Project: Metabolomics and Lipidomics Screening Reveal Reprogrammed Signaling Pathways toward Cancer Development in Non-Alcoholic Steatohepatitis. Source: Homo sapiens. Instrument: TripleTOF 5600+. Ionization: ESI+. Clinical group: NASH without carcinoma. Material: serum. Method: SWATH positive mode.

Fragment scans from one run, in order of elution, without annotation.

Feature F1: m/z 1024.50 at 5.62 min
204.0398 51
226.0208 28
241.9936 100
269.0307 21
388.0408 41
404.0086 69
405.0135 24
406.0091 21
733.0127 18
877.9633 20
945.1005 31
971.1132 21
980.0497 21
1001.1353 22
1004.7266 43
1005.0405 33
1005.9535 70
1007.1542 43
1009.9034 54
1011.5107 27
1012.1486 22
1013.7397 22
1015.4464 22
1016.3942 27
1018.3672 27
1020.5405 22
1020.9556 22
1021.6597 22

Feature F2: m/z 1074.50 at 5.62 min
112.8958 16
204.0454 45
226.0299 36
242.0002 100
242.9922 19
243.9887 21
285.0077 27
388.0406 30
404.0172 77
930.0397 19
959.8798 20
991.5248 25
992.4766 35
1045.9518 21
1050.9844 21
1055.9320 52
1057.4194 21
1057.8833 31
1061.3494 31
1062.1776 57
1063.8121 99
1064.9824 21
1065.1392 21
1065.3604 39
1066.9835 26
1069.1434 21
1069.8916 39
1070.9497 16

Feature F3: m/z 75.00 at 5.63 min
50.0159 6
51.0204 3
53.0015 15
53.0395 3
54.0055 4
55.0532 5
56.0488 3
57.0353 2
58.0309 3
58.0658 1
58.8704 4
59.0505 100
60.0466 6
60.0824 2
61.0318 19
65.0400 6
67.0557 6
69.0435 21
70.0636 7
72.0809 4
73.0638 1

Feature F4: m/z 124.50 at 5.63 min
50.0170 3
51.0243 18
53.0396 12
55.0551 2
58.0660 7
59.0502 8
59.0730 3
65.0393 9
70.0666 4
72.0796 3
77.0396 65
78.0422 7
79.0552 8
86.0976 2
91.0555 31
92.0569 5
93.0707 13
102.0490 6
103.0550 84
104.0579 10
115.0526 3
118.0671 7
118.0872 13
119.0766 3
120.0816 100
121.0316 3
121.0848 15
122.0969 4

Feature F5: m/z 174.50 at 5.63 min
51.0238 1
53.0396 3
77.0393 7
78.0435 2
79.0551 7
80.0556 1
91.0550 7
92.0566 1
93.0705 8
94.0720 1
102.0477 2
103.0548 27
104.0580 5
107.0501 4
118.0669 3
119.0743 2
120.0812 100
121.0845 24
122.0879 1
131.0509 6
135.0461 1
146.0632 1
149.0605 3
153.0680 1
159.1149 1
160.0784 2
166.0872 11
167.0910 2

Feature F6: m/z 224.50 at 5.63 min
70.0657 15
91.0542 22
94.0631 17
117.0630 15
118.0639 49
119.0515 16
120.0795 86
121.0854 16
123.0441 17
130.0637 17
132.0448 35
136.0754 62
145.0753 24
146.0595 100
147.0597 20
149.0230 34
149.0566 15
150.0542 16
165.0578 18
166.0842 41
174.0551 27
192.0640 44
205.1568 53
209.0920 16
210.0490 46
211.1051 72
219.1730 15
220.1794 19

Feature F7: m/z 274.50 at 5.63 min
120.0799 11
121.0269 5
121.0897 3
127.0411 3
137.0444 5
140.0164 29
141.0169 3
149.0228 100
150.0261 10
151.0615 3
152.0607 3
161.0972 2
166.0320 6
166.0851 6
168.0640 3
182.0264 13
205.0841 6
208.0419 11
210.0494 4
225.0699 4
226.0237 4
248.0284 11
253.1134 3
254.0455 3
258.1235 4
263.1035 3
267.1712 3
271.0718 5

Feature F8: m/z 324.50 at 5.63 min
110.0568 4
120.0798 64
121.0830 6
131.0482 3
136.0756 2
141.0176 2
149.0566 3
152.0701 100
153.0261 2
153.0734 11
160.0732 3
165.0539 3
166.0863 96
167.0890 14
168.0907 2
174.0518 8
182.0833 2
210.0546 2
264.1245 3
292.1179 4
301.1405 2
302.2110 5
307.0448 3
309.0330 5
310.1306 9
311.1287 3
321.0571 2
321.1389 3

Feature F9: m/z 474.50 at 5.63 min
120.0798 32
147.0640 11
152.0685 14
166.0853 100
167.0885 11
207.0322 8
208.0339 5
210.0491 14
221.0840 16
226.0225 13
241.9964 8
281.0497 7
295.1053 13
296.1009 5
341.0167 36
342.0211 12
343.0130 8
369.1186 12
429.0834 25
430.0892 13
431.0889 7
445.1201 31
446.1208 11
447.1202 9
459.1684 5
462.1407 9
463.1422 5
471.0422 4

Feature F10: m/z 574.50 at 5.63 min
166.0865 30
210.0504 68
221.0838 15
226.0255 61
227.0269 17
241.9980 53
350.0933 25
369.1140 16
372.0681 67
373.0688 22
388.0404 100
389.0508 36
391.0973 40
397.1121 53
402.0713 25
404.0148 19
413.0888 27
414.0836 22
418.0611 19
471.0414 21
551.2300 35
553.1178 19
553.1724 45
556.2838 28
559.1296 41
560.1319 23
568.1590 20
570.1603 18

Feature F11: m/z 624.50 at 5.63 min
210.0495 10
221.0862 15
226.0251 13
228.0167 5
242.0040 22
243.9978 7
267.0046 12
281.0499 12
355.0738 50
356.0743 18
357.0729 14
372.0701 16
388.0455 31
402.0839 10
404.0156 17
418.0402 5
440.1116 11
489.0152 6
575.1156 7
601.1674 12
602.3018 6
610.1849 100
611.1852 49
612.1853 33
613.1969 13
614.1934 9
615.1410 12
617.0787 10

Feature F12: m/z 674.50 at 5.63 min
210.0482 38
226.0221 90
241.9970 74
341.0169 54
352.9944 40
355.0703 38
361.8880 35
372.0639 58
388.0408 100
404.0133 68
406.0145 40
418.0513 53
429.0824 73
431.0802 43
471.0424 38
487.0299 36
489.0058 44
531.1764 39
576.1362 33
600.1511 49
616.1046 34
651.0377 35
652.9835 35
653.1578 35
655.2903 69
656.2094 43
660.1138 47
661.2155 35

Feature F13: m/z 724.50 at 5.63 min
204.0453 22
226.0224 46
241.9969 65
247.0479 16
269.0252 30
285.0116 14
372.0654 29
388.0398 100
389.0347 16
404.0154 43
434.0003 16
471.0472 27
487.0179 15
518.0551 28
575.0856 16
584.1730 18
589.1556 24
595.7003 19
616.1116 14
617.0619 22
649.0328 20
702.0856 15
705.1251 48
705.8597 24
710.0258 15
715.1300 23
718.0220 18
721.1683 24

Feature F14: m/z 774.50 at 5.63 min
204.0395 5
226.0221 5
241.9966 16
282.0528 6
388.0414 7
404.0185 13
471.0373 12
578.1359 12
584.1628 7
737.1172 7
750.8105 5
751.0395 11
753.1379 8
758.2194 9
758.3057 4
758.4069 100
759.2176 24
759.3405 4
759.4223 30
759.9355 4
760.2015 13
760.2547 6
760.4250 9
762.1363 7
763.2025 5
765.2001 4
765.9973 6
769.0450 5

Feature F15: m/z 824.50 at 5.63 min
204.0446 26
226.0254 37
242.0007 100
244.0017 28
269.0275 30
372.0616 27
388.0394 68
404.0163 63
434.0179 32
575.1420 34
584.1720 39
616.1500 33
633.0489 31
636.1125 31
651.0219 39
667.0020 37
802.0336 29
805.1683 32
806.0247 46
807.1393 52
807.8754 69
808.2768 29
810.1006 40
810.4302 29
811.1450 29
811.3998 32
816.9442 32
821.1433 41

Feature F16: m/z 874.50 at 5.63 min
226.0251 32
242.0009 67
388.0481 31
404.0189 75
487.0256 21
584.1686 18
591.1010 25
600.1548 33
618.1113 18
638.0505 33
737.1265 28
785.4006 19
819.1171 34
852.2114 22
854.8519 22
855.8514 17
858.2245 17
860.8978 41
862.0266 17
862.1068 100
864.1633 26
866.1802 17
866.3691 17
866.9178 17
869.9642 53
870.3869 35
872.1815 39
872.8931 17

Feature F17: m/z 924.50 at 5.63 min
204.0414 21
226.0237 35
241.9995 100
244.0032 17
269.0312 14
388.0404 40
404.0154 41
487.0186 15
600.1406 28
602.1367 20
677.0548 31
796.0298 15
839.9294 16
855.1245 16
855.8928 16
869.3157 34
905.0753 20
905.1432 16
908.1393 16
908.2390 20
909.0515 25
910.2891 36
912.0384 28
914.5488 37
917.0702 16
920.0320 16
920.1201 16
922.3008 33

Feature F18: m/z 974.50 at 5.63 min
241.9981 100
369.1046 24
388.0488 39
404.0141 65
404.9964 28
950.5657 27
951.9057 60
952.1381 60
954.4011 55
954.7894 60
955.0207 27
955.1396 36
955.4580 38
956.9550 33
957.4793 33
958.8388 38
960.8951 22
961.0966 83
961.7008 22
964.0633 33
965.9072 22
966.3464 61
968.1142 28
968.7928 58
969.3273 22
969.9684 75
970.9284 50
972.7661 22

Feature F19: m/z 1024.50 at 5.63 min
226.0257 52
241.9970 100
269.0279 37
285.0018 27
388.0423 34
404.0102 73
406.0158 21
633.0449 33
917.4466 16
938.0934 16
1001.0102 63
1001.7833 25
1004.1671 38
1004.9280 17
1005.9143 76
1007.9476 17
1008.7588 25
1011.0119 28
1011.9105 34
1012.4901 17
1012.9934 21
1013.3800 17
1013.8026 59
1014.9990 17
1016.0443 55
1017.1462 21
1018.2391 19
1022.7794 17

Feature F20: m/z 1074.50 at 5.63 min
204.0431 31
226.0269 23
242.0006 100
388.0321 17
404.0222 27
406.0181 16
434.0307 23
896.0340 17
930.3584 18
983.3683 18
1017.9436 19
1051.0825 19
1053.5012 19
1055.2831 19
1055.9045 24
1057.4562 19
1057.9246 19
1059.4010 22
1060.9688 38
1061.5012 19
1064.0840 38
1065.8260 38
1066.2087 24
1067.7402 19
1068.0817 19
1068.2478 36
1071.2347 39
1072.2858 19

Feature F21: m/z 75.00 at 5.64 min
50.0173 4
51.0240 14
52.0302 2
53.0020 19
53.0396 8
54.0044 2
55.0168 2
55.0531 3
56.0513 3
57.0358 2
58.0663 3
59.0511 100
60.0482 19
61.0337 51
63.9984 1
65.0415 5
67.0568 5
68.0516 2
69.0430 18
70.0646 5
73.0659 4

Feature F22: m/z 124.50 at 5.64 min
50.0152 3
51.0230 22
53.0383 11
58.0652 8
59.0493 10
59.0704 4
65.0382 10
70.0640 5
72.0801 2
77.0376 70
78.0407 9
79.0536 9
86.0975 3
91.0536 40
92.0551 4
93.0688 13
94.0699 2
102.0461 5
103.0537 81
104.0565 10
117.0569 2
118.0647 8
118.0853 12
119.0720 6
120.0816 100
121.0276 3
121.0841 13
122.0960 5

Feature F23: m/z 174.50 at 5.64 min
51.0238 1
53.0394 2
77.0386 7
78.0426 1
79.0547 6
91.0553 7
92.0573 1
93.0701 7
94.0718 1
102.0466 1
103.0545 17
104.0580 5
107.0497 3
118.0657 3
119.0725 3
120.0808 100
121.0841 20
131.0506 4
146.0606 1
149.0610 2
160.0772 2
166.0875 9
167.0911 2

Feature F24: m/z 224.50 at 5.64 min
70.0638 15
77.0393 16
91.0539 18
94.0642 33
103.0533 14
118.0640 48
120.0454 25
120.0793 79
128.0536 14
129.0680 18
132.0436 28
136.0739 37
145.0734 14
146.0596 100
147.0620 15
149.0226 54
149.0603 16
165.0556 18
166.0846 49
174.0547 40
177.0534 15
192.0645 61
205.1568 44
209.0938 20
210.0497 55
211.1051 70
219.1753 19
220.1806 18

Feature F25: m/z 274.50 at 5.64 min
57.0707 3
70.0666 4
85.0299 5
120.0821 14
121.0295 7
136.0730 4
137.0458 5
139.0887 4
140.0182 41
141.0201 3
147.0754 3
149.0249 100
150.0273 12
151.0635 6
152.0612 4
166.0340 7
166.0861 6
168.0661 4
182.0293 10
195.1168 4
205.0873 5
208.0428 8
210.0489 5
226.0229 4
248.0278 9
253.1258 4
258.1240 3
271.0758 5

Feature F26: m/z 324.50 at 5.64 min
110.0601 5
120.0811 57
121.0838 8
131.0506 3
136.0766 2
141.0166 3
149.0610 2
152.0715 100
153.0729 8
158.0801 2
165.0556 4
166.0868 95
167.0902 13
174.0505 9
182.0814 3
210.0465 2
226.0222 2
292.1201 4
302.2107 5
305.1507 4
307.0458 4
309.0330 8
310.1311 12
311.1288 6
316.1406 2
320.1558 2
321.0647 2
321.1335 4

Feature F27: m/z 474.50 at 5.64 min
120.0795 36
147.0639 18
152.0692 12
166.0852 100
167.0893 14
207.0326 15
210.0511 16
221.0826 31
222.0883 8
226.0230 21
241.9974 16
281.0512 15
295.1026 12
296.0984 7
313.0816 8
341.0172 42
342.0170 14
343.0173 14
369.1223 25
370.1178 10
429.0853 43
430.0916 16
431.0841 16
445.1183 44
446.1212 22
447.1188 19
459.1721 7
463.1546 7

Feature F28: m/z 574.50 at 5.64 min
166.0876 78
210.0511 100
221.0839 28
222.0901 19
226.0283 70
227.0289 15
242.0029 34
243.9978 15
293.0648 17
350.0848 25
372.0675 55
388.0475 76
389.0482 14
391.0946 43
397.1101 76
402.0831 27
404.0164 27
413.0857 43
418.0706 20
487.0188 15
551.2229 23
553.1810 65
555.2784 15
557.7955 17
558.0616 18
558.1516 20
559.1339 23
569.1432 26

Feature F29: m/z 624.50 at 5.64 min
147.0664 7
210.0534 8
221.0857 22
226.0254 17
241.9987 18
267.0045 10
281.0523 19
350.0954 6
355.0749 56
356.0710 32
357.0674 18
369.1292 8
372.0680 16
388.0466 16
413.0995 6
415.0325 8
418.0501 7
451.0280 6
487.0151 6
602.9435 6
605.1276 9
607.0875 6
610.1846 100
611.1914 83
612.1880 49
613.1886 15
614.1696 7
615.1768 8

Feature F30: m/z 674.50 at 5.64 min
188.0704 15
207.0320 19
210.0515 39
221.0800 28
226.0243 56
241.9962 100
243.9995 21
269.0299 17
313.0871 27
341.0185 39
342.0150 21
355.0625 15
356.0655 19
369.1232 15
372.0663 40
388.0421 62
404.0168 27
406.0147 16
418.0402 40
429.0871 69
430.0911 36
431.1055 26
488.0291 19
489.0404 15
564.1607 16
651.2293 23
654.1031 28
663.0890 26
